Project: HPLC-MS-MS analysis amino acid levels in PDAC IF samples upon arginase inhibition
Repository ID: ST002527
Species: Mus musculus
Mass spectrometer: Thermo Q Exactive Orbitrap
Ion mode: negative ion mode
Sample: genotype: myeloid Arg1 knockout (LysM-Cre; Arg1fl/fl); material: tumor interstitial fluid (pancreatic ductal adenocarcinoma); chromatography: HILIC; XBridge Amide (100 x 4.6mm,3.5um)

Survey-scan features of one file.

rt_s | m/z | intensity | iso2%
7 | 146.966 | 4.1e5 | -
7 | 255.822 | 8.4e4 | -
7 | 235.954 | 7.8e4 | -
7 | 257.819 | 6.9e4 | -
7 | 86.000 | 4.3e4 | -
7 | 278.001 | 4.2e4 | -
7 | 66.010 | 3.9e4 | -
7 | 297.869 | 3.1e4 | -
7 | 299.866 | 2.7e4 | -
8 | 162.940 | 3.3e4 | -
11 | 171.947 | 2.1e4 | -
13 | 153.869 | 7.7e4 | -
13 | 105.019 | 4.7e4 | -
13 | 89.037 | 1.7e4 | -
18 | 73.030 | 5.0e5 | -
18 | 141.012 | 8.0e4 | -
18 | 158.871 | 6.0e4 | -
19 | 167.837 | 2.0e5 | -
19 | 255.927 | 1.5e4 | -
21 | 169.834 | 2.4e5 | -
21 | 171.832 | 1.2e5 | -
22 | 69.009 | 2.7e5 | -
22 | 155.866 | 4.8e4 | -
22 | 213.880 | 1.9e4 | -
22 | 178.843 | 1.4e4 | -
25 | 140.668 | 1.4e4 | -
27 | 99.008 | 2.0e4 | -
28 | 89.048 | 1.7e4 | -
30 | 114.936 | 1.5e5 | -
30 | 169.878 | 7.1e4 | -
30 | 105.019 | 5.8e4 | -
30 | 256.961 | 1.3e4 | -
34 | 116.973 | 7.0e5 | -
34 | 116.929 | 5.8e5 | -
36 | 61.988 | 7.4e5 | -
36 | 140.998 | 1.5e4 | -
38 | 174.004 | 1.4e4 | -
39 | 114.921 | 2.1e4 | -
39 | 300.749 | 1.4e4 | -
41 | 73.030 | 4.8e5 | -
41 | 119.031 | 2.6e4 | -
44 | 160.868 | 4.4e4 | -
44 | 162.866 | 1.8e4 | -
44 | 199.805 | 1.3e4 | -
45 | 99.008 | 1.8e4 | -
45 | 410.904 | 1.4e4 | -
45 | 141.029 | 1.3e4 | -
47 | 69.009 | 3.0e5 | -
49 | 126.020 | 1.3e4 | -
53 | 140.972 | 2.8e4 | -
53 | 169.875 | 1.3e4 | -
55 | 366.887 | 1.3e4 | -
56 | 105.019 | 5.0e4 | -
56 | 99.009 | 1.8e4 | -
56 | 89.113 | 1.5e4 | -
58 | 121.031 | 3.1e4 | -
61 | 89.022 | 4.8e4 | -
61 | 156.986 | 4.4e4 | -
62 | 141.924 | 1.5e4 | -
64 | 69.009 | 3.1e5 | -
64 | 105.019 | 5.2e4 | -
64 | 141.067 | 1.4e4 | -
65 | 346.879 | 2.0e4 | -
65 | 99.009 | 1.8e4 | -
70 | 89.022 | 3.6e4 | -
70 | 119.031 | 2.4e4 | -
72 | 73.030 | 4.9e5 | -
72 | 114.921 | 1.4e4 | -
72 | 153.031 | 1.3e4 | -
76 | 105.019 | 4.9e4 | -
76 | 140.840 | 1.4e4 | -
78 | 73.030 | 4.8e5 | -
78 | 118.931 | 1.3e4 | -
83 | 156.998 | 8.0e4 | -
83 | 173.829 | 3.0e4 | -
83 | 99.009 | 1.9e4 | -
84 | 83.025 | 3.8e5 | -
86 | 141.062 | 2.9e4 | -
87 | 73.030 | 4.6e5 | -
89 | 255.822 | 1.5e4 | -
89 | 300.749 | 1.3e4 | -
90 | 141.013 | 5.6e4 | -
90 | 105.019 | 5.2e4 | -
90 | 166.835 | 1.6e4 | -
90 | 114.921 | 1.5e4 | -
95 | 119.031 | 2.4e4 | -
97 | 83.025 | 3.8e5 | -
97 | 156.938 | 1.7e4 | -
97 | 233.924 | 1.6e4 | -
103 | 73.030 | 4.7e5 | -
103 | 61.020 | 4.2e4 | -
103 | 239.067 | 1.4e4 | -
103 | 140.840 | 1.3e4 | -
103 | 169.874 | 1.3e4 | -
104 | 61.988 | 7.4e5 | -
104 | 140.972 | 3.5e4 | -
104 | 99.009 | 2.3e4 | -
104 | 140.998 | 2.0e4 | -
104 | 174.934 | 1.6e4 | -
104 | 305.023 | 1.4e4 | -
104 | 141.028 | 1.4e4 | -
106 | 141.012 | 7.8e4 | -
106 | 156.984 | 4.4e4 | -
110 | 114.921 | 1.6e4 | -
117 | 141.011 | 9.9e4 | -
117 | 61.020 | 4.9e4 | -
117 | 156.985 | 4.5e4 | -
117 | 141.024 | 3.9e4 | -
117 | 141.062 | 3.8e4 | -
117 | 410.904 | 1.7e4 | -
118 | 198.976 | 1.7e4 | -
121 | 69.009 | 3.8e5 | -
123 | 99.009 | 2.1e4 | -
126 | 83.025 | 3.8e5 | -
126 | 268.779 | 1.4e4 | -
128 | 114.921 | 1.7e4 | -
131 | 141.193 | 1.9e4 | -
132 | 61.020 | 3.9e4 | -
137 | 141.012 | 7.2e4 | -
137 | 128.053 | 1.7e4 | -
138 | 73.030 | 5.0e5 | -
138 | 105.019 | 5.4e4 | -
138 | 127.997 | 1.6e4 | -
141 | 114.056 | 3.9e5 | -
141 | 174.004 | 1.5e4 | -
141 | 237.953 | 1.4e4 | -
143 | 114.921 | 1.6e4 | -
146 | 61.020 | 3.9e4 | -
146 | 119.031 | 2.5e4 | -
148 | 61.988 | 7.2e5 | -
148 | 83.025 | 4.1e5 | -
148 | 256.767 | 1.5e4 | -
149 | 226.996 | 2.8e4 | -
151 | 141.193 | 2.4e4 | -
151 | 89.113 | 1.4e4 | -
151 | 140.840 | 1.3e4 | -
152 | 69.009 | 2.9e5 | -
152 | 141.011 | 6.5e4 | -
152 | 232.979 | 1.7e4 | -
152 | 99.008 | 1.7e4 | -
152 | 140.998 | 1.6e4 | -
154 | 156.985 | 4.0e4 | -
156 | 125.900 | 5.0e4 | -
157 | 105.019 | 5.1e4 | -
157 | 270.778 | 1.4e4 | -
159 | 169.878 | 6.9e4 | -
159 | 189.862 | 1.9e4 | -
160 | 100.040 | 1.5e4 | -
160 | 99.008 | 1.4e4 | -
160 | 198.976 | 1.3e4 | -
163 | 319.008 | 2.6e4 | -
163 | 89.002 | 1.8e4 | -
165 | 272.883 | 3.5e4 | -
165 | 114.921 | 1.4e4 | -
168 | 73.030 | 4.7e5 | -
168 | 96.970 | 8.7e4 | -
168 | 156.985 | 3.8e4 | -
168 | 305.082 | 3.0e4 | -
168 | 89.038 | 2.1e4 | -
168 | 141.028 | 1.5e4 | -
168 | 173.958 | 1.3e4 | -
170 | 116.973 | 6.9e5 | -
171 | 166.836 | 2.2e4 | -
173 | 236.953 | 1.1e5 | -
173 | 61.020 | 4.7e4 | -
173 | 195.906 | 3.6e4 | -
174 | 169.878 | 7.3e4 | -
174 | 89.022 | 3.5e4 | -
176 | 156.984 | 4.1e4 | -
176 | 141.036 | 1.7e4 | -
176 | 300.749 | 1.7e4 | -
177 | 141.012 | 7.2e4 | -
179 | 140.973 | 2.4e4 | -
179 | 114.921 | 1.8e4 | -
182 | 73.030 | 4.8e5 | -
182 | 105.019 | 4.7e4 | -
182 | 213.056 | 3.1e4 | -
182 | 98.967 | 2.8e4 | -
182 | 119.031 | 2.4e4 | -
183 | 194.906 | 2.4e5 | -
183 | 134.900 | 1.7e4 | -
185 | 114.921 | 1.7e4 | -
185 | 190.971 | 1.5e4 | -
188 | 391.978 | 3.0e4 | -
190 | 241.031 | 1.2e5 | -
190 | 243.028 | 4.2e4 | -
190 | 125.900 | 3.4e4 | -
190 | 277.007 | 3.2e4 | -
190 | 279.004 | 2.3e4 | -
191 | 156.986 | 3.8e4 | -
191 | 232.171 | 2.8e4 | -
191 | 198.976 | 1.4e4 | -
193 | 144.965 | 6.2e4 | -
193 | 283.109 | 2.3e4 | -
193 | 312.299 | 1.4e4 | -
194 | 298.943 | 3.6e5 | -
194 | 91.022 | 1.5e5 | -
194 | 473.309 | 1.2e5 | -
194 | 337.311 | 2.6e4 | -
194 | 227.165 | 2.6e4 | -
194 | 491.341 | 2.2e4 | -
194 | 118.927 | 2.0e4 | -
196 | 158.939 | 6.4e5 | -
196 | 265.075 | 5.8e5 | -
196 | 473.283 | 4.7e5 | 13
196 | 361.202 | 2.9e5 | -
196 | 297.112 | 2.2e5 | 10
196 | 283.096 | 1.8e5 | -
196 | 457.278 | 1.3e5 | -
196 | 403.232 | 1.2e5 | -
196 | 159.939 | 8.0e4 | -
196 | 349.242 | 8.0e4 | -
196 | 445.278 | 6.9e4 | -
196 | 423.294 | 6.9e4 | -
196 | 465.339 | 5.5e4 | -
196 | 267.091 | 5.2e4 | -
196 | 341.180 | 4.5e4 | -
196 | 437.310 | 4.4e4 | -
196 | 318.013 | 4.0e4 | -
196 | 279.124 | 3.9e4 | -
196 | 451.325 | 3.9e4 | -
196 | 431.263 | 3.6e4 | -
196 | 449.310 | 2.9e4 | -
196 | 305.146 | 2.6e4 | -
196 | 479.357 | 2.4e4 | -
196 | 134.900 | 2.4e4 | -
196 | 150.890 | 2.3e4 | -
196 | 461.210 | 2.3e4 | -
196 | 213.186 | 1.9e4 | -
196 | 140.841 | 1.5e4 | -
197 | 347.187 | 2.4e5 | -
197 | 265.108 | 1.8e5 | -
197 | 316.018 | 1.7e5 | -
197 | 365.034 | 1.4e5 | -
197 | 395.262 | 1.2e5 | -
197 | 389.216 | 1.0e5 | -
197 | 261.057 | 8.3e4 | -
197 | 409.279 | 7.4e4 | -
197 | 365.237 | 5.9e4 | -
197 | 479.321 | 5.5e4 | -
197 | 215.015 | 5.0e4 | -
197 | 421.278 | 4.2e4 | -
197 | 407.263 | 3.9e4 | -
197 | 435.294 | 3.3e4 | -
197 | 156.945 | 2.9e4 | -
197 | 220.147 | 2.8e4 | -
197 | 99.009 | 1.8e4 | -
199 | 240.059 | 4.7e5 | -
199 | 321.211 | 4.7e5 | -
199 | 314.078 | 4.1e5 | -
199 | 307.195 | 4.0e5 | -
199 | 241.057 | 3.9e5 | -
199 | 166.041 | 3.3e5 | -
199 | 315.075 | 3.0e5 | -
199 | 149.010 | 2.4e5 | -
199 | 225.062 | 2.3e5 | -
199 | 91.022 | 2.2e5 | -
199 | 241.049 | 2.1e5 | -
199 | 437.258 | 1.3e5 | -
199 | 297.047 | 1.2e5 | -
199 | 489.395 | 1.1e5 | -
199 | 224.028 | 9.6e4 | -
199 | 473.401 | 9.3e4 | -
199 | 249.083 | 8.8e4 | -
199 | 225.025 | 6.9e4 | -
199 | 261.186 | 6.5e4 | -
199 | 463.289 | 5.3e4 | -
199 | 167.072 | 4.7e4 | -
199 | 379.232 | 4.2e4 | -
199 | 119.031 | 2.9e4 | -
199 | 80.965 | 2.9e4 | -
199 | 433.278 | 2.5e4 | -
201 | 337.206 | 5.0e5 | -
201 | 153.869 | 1.1e5 | -
201 | 107.956 | 1.1e5 | -
201 | 61.020 | 5.2e4 | -
201 | 382.236 | 3.7e4 | -
201 | 459.327 | 3.4e4 | -
202 | 227.034 | 2.1e5 | -
202 | 257.819 | 1.9e5 | -
202 | 255.822 | 1.9e5 | -
202 | 403.358 | 1.2e5 | -
202 | 463.379 | 7.8e4 | -
202 | 259.816 | 5.8e4 | -
202 | 431.227 | 5.0e4 | -
202 | 487.379 | 4.9e4 | -
202 | 266.079 | 4.8e4 | -
202 | 275.005 | 4.3e4 | -
202 | 421.256 | 3.9e4 | -
204 | 98.949 | 6.4e5 | -
204 | 277.052 | 5.6e5 | -
204 | 135.895 | 4.5e5 | -
204 | 148.953 | 4.1e5 | -
204 | 197.808 | 3.2e5 | -
204 | 300.069 | 3.2e5 | -
204 | 259.099 | 2.9e5 | -
204 | 100.946 | 2.0e5 | -
204 | 132.900 | 1.9e5 | -
204 | 137.892 | 1.4e5 | -
204 | 87.004 | 1.3e5 | -
204 | 105.989 | 8.9e4 | -
204 | 368.235 | 8.3e4 | -
204 | 235.068 | 7.0e4 | -
204 | 258.103 | 6.7e4 | -
204 | 176.844 | 6.6e4 | -
204 | 162.843 | 6.0e4 | -
204 | 375.328 | 5.2e4 | -
204 | 266.997 | 4.8e4 | -
204 | 220.942 | 4.5e4 | -
204 | 259.028 | 3.7e4 | -
205 | 195.811 | 2.8e5 | -
205 | 443.247 | 2.0e5 | -
205 | 199.805 | 1.5e5 | -
205 | 342.200 | 7.3e4 | -
205 | 160.842 | 5.8e4 | -
205 | 125.025 | 4.7e4 | -
206 | 423.163 | 2.2e5 | -
208 | 396.350 | 3.9e5 | -
208 | 349.002 | 2.5e5 | -
208 | 335.059 | 2.3e5 | -
208 | 354.219 | 2.0e5 | -
208 | 242.176 | 8.1e4 | -
209 | 205.160 | 7.3e5 | -
209 | 457.227 | 3.0e5 | -
209 | 351.019 | 1.8e5 | -
209 | 169.877 | 1.1e5 | -
211 | 245.084 | 4.2e5 | -
211 | 294.183 | 3.9e5 | -
211 | 233.155 | 3.6e5 | -
211 | 381.232 | 2.8e5 | -
211 | 339.979 | 2.6e5 | -
212 | 431.338 | 6.7e5 | -
212 | 309.153 | 6.7e5 | -
212 | 397.227 | 6.4e5 | -
212 | 340.330 | 5.6e5 | -
212 | 416.425 | 5.5e5 | -
212 | 279.164 | 5.3e5 | -
212 | 337.185 | 5.2e5 | -
212 | 104.583 | 5.0e5 | -
212 | 229.941 | 4.9e5 | -
212 | 367.232 | 4.3e5 | -
212 | 315.137 | 4.3e5 | -
212 | 437.223 | 4.3e5 | -
212 | 98.321 | 4.3e5 | -
212 | 183.011 | 4.2e5 | -
212 | 172.958 | 3.6e5 | -
212 | 447.334 | 3.6e5 | -
212 | 451.337 | 3.5e5 | -
212 | 437.289 | 3.5e5 | -
212 | 461.348 | 3.4e5 | -
212 | 441.252 | 3.2e5 | -
212 | 215.002 | 3.1e5 | -
212 | 104.458 | 3.1e5 | -
212 | 459.371 | 2.8e5 | -
212 | 101.260 | 2.7e5 | -
212 | 333.008 | 2.7e5 | -
212 | 218.997 | 2.5e5 | -
212 | 392.266 | 2.3e5 | -
212 | 333.153 | 2.1e5 | -
212 | 407.295 | 2.0e5 | -
212 | 337.038 | 2.0e5 | -
212 | 249.150 | 1.8e5 | -
212 | 308.005 | 1.8e5 | -
212 | 98.821 | 1.4e5 | -
212 | 81.298 | 1.3e5 | -
212 | 213.023 | 1.3e5 | -
212 | 77.794 | 1.2e5 | -
212 | 221.155 | 1.2e5 | -
213 | 60.016 | 6.5e5 | -
213 | 357.281 | 6.1e5 | -
213 | 212.979 | 4.5e5 | -
213 | 418.092 | 4.4e5 | -
213 | 420.297 | 3.9e5 | -
213 | 379.262 | 3.6e5 | -
213 | 79.957 | 3.5e5 | -
213 | 361.189 | 3.2e5 | -
213 | 377.197 | 2.7e5 | -
213 | 393.064 | 2.7e5 | -
213 | 393.485 | 2.4e5 | -
213 | 263.128 | 1.9e5 | -
215 | 413.382 | 6.9e5 | -
215 | 393.257 | 6.6e5 | -
215 | 337.312 | 6.2e5 | -
215 | 109.029 | 5.3e5 | -
215 | 417.410 | 5.1e5 | -
215 | 333.280 | 4.9e5 | -
215 | 413.293 | 4.4e5 | -
215 | 393.244 | 3.4e5 | -
215 | 393.490 | 3.4e5 | -
215 | 355.265 | 3.2e5 | -
215 | 317.225 | 2.8e5 | -
215 | 295.137 | 2.6e5 | -
215 | 289.194 | 2.5e5 | -
215 | 261.135 | 2.5e5 | -
215 | 251.129 | 2.5e5 | -
215 | 333.127 | 2.4e5 | -
215 | 252.073 | 2.3e5 | -
215 | 197.027 | 1.5e5 | -
215 | 61.017 | 1.0e5 | -
215 | 100.737 | 8.2e4 | -
